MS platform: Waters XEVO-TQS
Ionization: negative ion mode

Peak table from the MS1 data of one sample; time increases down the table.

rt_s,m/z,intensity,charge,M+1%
544,336.612,1.1e6,-,-
544,116.512,9.7e5,-,-
544,174.901,8.4e5,-,-
544,336.484,7.2e5,-,-
544,254.926,5.5e5,-,-
547,255.374,1.2e6,-,-
547,258.767,1.1e6,-,-
547,232.775,9.6e5,-,-
547,118.689,6.7e5,-,-
547,254.862,6.3e5,-,-
549,117.025,2.6e6,-,-
549,116.961,2.3e6,-,-
549,173.300,1.6e6,-,-
549,155.246,1.4e6,-,-
549,155.182,1.3e6,-,-
549,194.748,1.3e6,-,-
549,195.260,7.7e5,-,-
549,173.813,5.0e5,-,-
552,140.905,1.4e6,-,-
552,141.225,1.3e6,-,-
552,174.965,1.2e6,-,-
552,337.060,1.0e6,-,-
552,292.889,9.1e5,-,-
552,337.188,8.8e5,-,-
552,164.914,7.6e5,-,-
552,202.942,7.4e5,-,-
552,233.288,6.8e5,-,-
554,233.160,1.0e6,-,-
554,232.903,9.0e5,-,-
554,118.625,6.0e5,-,-
554,190.778,5.1e5,-,-
554,121.250,4.3e5,-,-
557,116.576,2.2e6,-,-
557,116.704,2.1e6,-,-
557,175.157,9.6e5,-,-
557,221.188,6.1e5,-,-
557,123.043,5.9e5,-,-
557,223.237,4.9e5,-,-
560,95.192,2.2e6,-,-
560,167.282,8.9e5,-,-
560,190.842,4.7e5,-,-
562,95.064,2.1e6,-,-
562,94.872,2.0e6,-,-
562,140.649,1.6e6,-,-
562,220.932,1.5e6,-,-
562,194.491,1.3e6,-,-
562,194.812,1.2e6,-,-
562,386.800,1.0e6,-,-
562,118.881,9.5e5,-,-
562,154.542,6.4e5,-,-
562,59.914,4.1e5,-,-
565,173.044,2.8e6,-,-
565,174.709,1.7e6,-,-
565,174.773,1.2e6,-,-
565,118.945,5.5e5,-,-
565,62.155,5.1e5,-,-
565,62.091,4.1e5,-,-
565,214.722,3.6e5,-,-
568,172.788,2.7e6,-,-
568,172.660,2.0e6,-,-
568,140.777,1.5e6,-,-
568,154.798,1.5e6,-,-
568,157.103,8.0e5,-,-
568,190.650,5.7e5,-,-
568,208.768,4.8e5,-,-
568,242.634,4.4e5,-,-
570,258.831,7.7e5,-,-
570,119.073,7.0e5,-,-
570,175.285,6.7e5,-,-
570,156.591,6.0e5,-,-
570,168.051,3.1e5,-,-
573,167.026,1.8e6,-,-
573,95.320,8.7e5,-,-
573,119.137,8.5e5,-,-
573,197.180,6.0e5,-,-
573,165.106,5.9e5,-,-
573,220.676,5.0e5,-,-
576,232.839,1.6e6,-,-
576,194.684,1.1e6,-,-
576,221.124,7.5e5,-,-
576,274.836,7.1e5,-,-
576,208.832,7.1e5,-,-
576,196.540,6.8e5,-,-
576,154.414,4.7e5,-,-
578,116.897,2.1e6,-,-
578,116.769,1.4e6,-,-
578,58.442,1.3e6,-,-
578,336.804,7.2e5,-,-
578,97.113,4.7e5,-,-
578,258.575,4.1e5,-,-
581,116.833,2.3e6,-,-
581,336.740,1.8e6,-,-
581,141.289,1.3e6,-,-
581,194.619,1.2e6,-,-
581,197.116,9.8e5,-,-
581,232.903,9.6e5,-,-
581,195.068,8.6e5,-,-
581,155.310,7.5e5,-,-
581,174.645,7.3e5,-,-
581,73.040,6.5e5,-,-
581,336.356,6.3e5,-,-
581,96.985,4.8e5,-,-
583,190.906,1.1e6,-,-
583,220.804,9.2e5,-,-
583,156.847,9.1e5,-,-
583,232.455,7.6e5,-,-
583,136.936,6.2e5,-,-
586,166.514,2.0e6,-,-
586,232.711,1.1e6,-,-
586,155.246,1.1e6,-,-
586,167.154,1.0e6,-,-
586,196.732,9.5e5,-,-
586,115.040,5.1e5,-,-
586,178.806,5.0e5,-,-
589,292.697,1.1e6,-,-
589,196.988,1.1e6,-,-
589,234.888,7.8e5,-,-
589,255.630,7.4e5,-,-
589,72.784,6.3e5,-,-
589,191.034,6.1e5,-,-
589,106.077,3.0e5,-,-
591,172.852,2.2e6,-,-
591,166.578,1.6e6,-,-
591,304.668,7.6e5,-,-
591,118.753,5.7e5,-,-
594,117.025,3.2e6,-,-
594,116.576,2.3e6,-,-
594,336.612,1.1e6,-,-
594,119.009,1.1e6,-,-
594,196.668,8.9e5,-,-
594,292.441,7.7e5,-,-
594,312.798,5.3e5,-,-
597,117.153,2.6e6,-,-
597,117.217,2.1e6,-,-
597,172.404,1.8e6,-,-
597,208.704,1.0e6,-,-
597,167.282,8.9e5,-,-
597,178.870,7.8e5,-,-
597,175.221,7.7e5,-,-
597,293.209,6.9e5,-,-
597,217.347,5.6e5,-,-
599,154.606,1.3e6,-,-
599,196.028,1.0e6,-,-
599,255.054,8.2e5,-,-
599,64.844,7.2e5,-,-
599,168.947,6.2e5,-,-
599,156.719,4.3e5,-,-
599,168.115,4.0e5,-,-
602,172.596,2.1e6,-,-
602,172.532,1.8e6,-,-
602,94.552,1.7e6,-,-
602,233.031,1.2e6,-,-
602,107.037,9.9e5,-,-
602,173.877,5.7e5,-,-
605,172.788,2.8e6,-,-
605,116.640,1.9e6,-,-
605,191.226,9.6e5,-,-
605,61.707,7.9e5,-,-
605,209.216,6.9e5,-,-
605,258.767,5.0e5,-,-
607,166.898,1.3e6,-,-
607,304.732,6.2e5,-,-
610,94.616,2.1e6,-,-
610,216.835,1.8e6,-,-
610,208.896,1.1e6,-,-
610,216.514,1.1e6,-,-
610,141.225,1.1e6,-,-
610,174.837,1.0e6,-,-
610,194.555,9.4e5,-,-
610,209.024,7.5e5,-,-
610,116.448,6.9e5,-,-
610,174.581,6.4e5,-,-
610,255.118,5.9e5,-,-
612,116.704,1.9e6,-,-
612,95.192,1.9e6,-,-
612,232.647,1.6e6,-,-
612,141.097,1.4e6,-,-
612,179.062,1.1e6,-,-
612,274.067,7.2e5,-,-
612,292.889,5.7e5,-,-
615,292.569,1.2e6,-,-
615,98.906,7.9e5,-,-
615,190.778,7.9e5,-,-
615,232.583,5.7e5,-,-
615,188.089,5.3e5,-,-
618,94.872,2.3e6,-,-
618,196.732,1.0e6,-,-
618,194.876,7.3e5,-,-
618,96.857,6.1e5,-,-
620,117.345,1.1e6,-,-
620,119.073,9.2e5,-,-
620,141.353,7.5e5,-,-
620,337.124,6.7e5,-,-
620,94.424,6.5e5,-,-
620,272.595,6.2e5,-,-
620,203.006,5.9e5,-,-
620,329.122,4.0e5,-,-
623,117.089,2.1e6,-,-
623,172.404,1.7e6,-,-
623,155.054,1.2e6,-,-
623,194.491,8.0e5,-,-
623,119.201,7.3e5,-,-
623,61.515,7.0e5,-,-
626,95.128,2.4e6,-,-
626,166.706,1.6e6,-,-
626,191.226,1.2e6,-,-
626,256.526,1.1e6,-,-
626,140.585,1.1e6,-,-
626,292.761,8.9e5,-,-
626,210.881,5.9e5,-,-
626,256.847,5.1e5,-,-
628,172.916,2.3e6,-,-
628,233.096,1.6e6,-,-
628,154.990,1.6e6,-,-
628,141.161,1.6e6,-,-
628,217.283,7.9e5,-,-
628,132.966,5.4e5,-,-
628,134.887,4.7e5,-,-
631,94.808,2.2e6,-,-
631,118.817,1.6e6,-,-
631,154.734,1.6e6,-,-
631,140.969,1.6e6,-,-
631,140.841,1.6e6,-,-
631,216.899,1.6e6,-,-
631,94.488,1.4e6,-,-
631,197.308,1.1e6,-,-
631,304.860,9.6e5,-,-
631,336.676,6.8e5,-,-
631,258.639,6.2e5,-,-
634,173.364,1.3e6,-,-
634,194.427,8.8e5,-,-
634,175.221,8.4e5,-,-
634,173.941,6.7e5,-,-
634,233.608,5.1e5,-,-
636,172.468,1.7e6,-,-
636,95.256,1.7e6,-,-
636,216.771,1.4e6,-,-
636,194.812,8.1e5,-,-
636,164.850,6.1e5,-,-
636,336.612,5.6e5,-,-
636,167.731,4.0e5,-,-
639,154.926,1.8e6,-,-
639,178.742,7.0e5,-,-
639,141.289,5.9e5,-,-
641,197.180,1.5e6,-,-
641,196.924,1.4e6,-,-
641,190.970,9.0e5,-,-
641,174.005,7.3e5,-,-
641,114.912,6.0e5,-,-
641,116.448,5.6e5,-,-
644,172.660,2.1e6,-,-
644,116.512,1.6e6,-,-
644,116.640,1.5e6,-,-
644,197.116,8.8e5,-,-
644,198.781,7.1e5,-,-
644,254.990,4.4e5,-,-
647,117.281,2.0e6,-,-
647,118.881,1.2e6,-,-
647,119.009,1.1e6,-,-
647,336.292,7.7e5,-,-
647,155.246,6.5e5,-,-
647,179.126,5.2e5,-,-
647,165.170,2.9e5,-,-
649,167.026,1.6e6,-,-
649,141.033,1.4e6,-,-
649,118.945,1.3e6,-,-
649,232.711,9.6e5,-,-
649,175.029,9.1e5,-,-
649,292.953,7.3e5,-,-
649,201.022,7.2e5,-,-
649,190.778,5.9e5,-,-
652,116.833,2.5e6,-,-
652,116.961,2.2e6,-,-
652,175.093,1.5e6,-,-
652,166.450,1.1e6,-,-
652,175.285,9.8e5,-,-
652,106.077,7.6e5,-,-
652,61.579,4.9e5,-,-
655,196.604,7.3e5,-,-
655,165.298,6.4e5,-,-
655,140.585,6.2e5,-,-
655,156.719,4.8e5,-,-
657,117.217,3.1e6,-,-
657,154.862,1.6e6,-,-
657,233.224,1.2e6,-,-
657,336.548,1.0e6,-,-
657,96.921,7.4e5,-,-
657,336.740,7.4e5,-,-
657,221.252,6.7e5,-,-
657,119.201,6.1e5,-,-
657,220.740,4.9e5,-,-
657,60.235,4.1e5,-,-
660,172.724,2.2e6,-,-
660,217.283,1.1e6,-,-
660,65.677,1.0e6,-,-
660,118.625,7.0e5,-,-
660,156.207,6.7e5,-,-
660,173.749,6.2e5,-,-
660,59.402,5.5e5,-,-
660,135.143,5.3e5,-,-
662,66.189,1.8e6,-,-
662,191.162,1.1e6,-,-
662,336.868,1.1e6,-,-
662,178.678,6.1e5,-,-
662,293.017,3.3e5,-,-
665,116.897,2.2e6,-,-
665,195.196,1.2e6,-,-
665,196.732,1.1e6,-,-
665,195.068,9.7e5,-,-
665,209.216,6.4e5,-,-
668,119.073,1.4e6,-,-
668,119.265,9.9e5,-,-
668,58.442,7.1e5,-,-
668,138.088,6.2e5,-,-
668,254.926,5.8e5,-,-
668,174.197,5.2e5,-,-
670,116.769,2.6e6,-,-
670,173.108,2.2e6,-,-
670,179.190,1.3e6,-,-
670,156.975,9.3e5,-,-
670,178.998,8.7e5,-,-
670,223.044,5.6e5,-,-
670,190.970,5.2e5,-,-
673,172.788,2.2e6,-,-
673,155.182,1.6e6,-,-
673,197.244,1.4e6,-,-
673,196.988,1.3e6,-,-
673,232.519,9.8e5,-,-
673,233.096,8.8e5,-,-
673,387.312,7.4e5,-,-
673,96.985,4.5e5,-,-
676,95.192,2.1e6,-,-
676,116.704,1.6e6,-,-
676,118.817,1.4e6,-,-
676,174.645,1.4e6,-,-
676,154.990,1.3e6,-,-
676,166.514,1.1e6,-,-
676,232.647,1.1e6,-,-
676,174.709,1.1e6,-,-
676,133.223,8.7e5,-,-
676,208.704,7.8e5,-,-
676,133.030,6.9e5,-,-
676,173.364,6.7e5,-,-
678,155.118,1.2e6,-,-
678,196.668,1.1e6,-,-
678,118.753,7.4e5,-,-
681,166.834,1.6e6,-,-
681,195.004,1.6e6,-,-
681,232.583,8.7e5,-,-
681,174.133,8.7e5,-,-
681,123.171,7.7e5,-,-
684,173.236,2.0e6,-,-
684,154.542,1.3e6,-,-
684,156.911,5.5e5,-,-
684,119.137,5.2e5,-,-
686,116.640,1.8e6,-,-
686,141.225,1.5e6,-,-
686,140.777,1.4e6,-,-
686,137.256,9.4e5,-,-
686,174.581,7.6e5,-,-
686,220.996,4.8e5,-,-
689,116.576,1.9e6,-,-
689,232.967,1.3e6,-,-
689,197.052,1.2e6,-,-
689,122.082,9.2e5,-,-
689,200.765,8.7e5,-,-
689,255.118,5.8e5,-,-
689,98.650,5.0e5,-,-
689,178.870,4.3e5,-,-
691,94.616,1.9e6,-,-
691,197.180,1.3e6,-,-
691,336.612,1.1e6,-,-
691,197.308,8.6e5,-,-
691,157.039,5.5e5,-,-
691,233.352,4.7e5,-,-
691,110.174,4.5e5,-,-
691,190.714,3.6e5,-,-
694,216.707,1.8e6,-,-
694,94.424,8.2e5,-,-
694,65.933,7.8e5,-,-
697,217.219,1.3e6,-,-
697,116.512,1.2e6,-,-
697,286.743,6.8e5,-,-
697,273.939,6.7e5,-,-
697,211.137,6.1e5,-,-
697,201.150,6.0e5,-,-
699,118.689,1.8e6,-,-
699,116.448,1.1e6,-,-
699,233.096,1.0e6,-,-
699,175.029,9.4e5,-,-
699,167.346,9.1e5,-,-
699,216.642,8.5e5,-,-
699,173.749,7.6e5,-,-
699,191.034,6.8e5,-,-
699,179.254,5.2e5,-,-
699,266.961,4.9e5,-,-
702,117.153,3.2e6,-,-
702,167.154,1.6e6,-,-
702,386.544,1.3e6,-,-
702,194.684,1.1e6,-,-
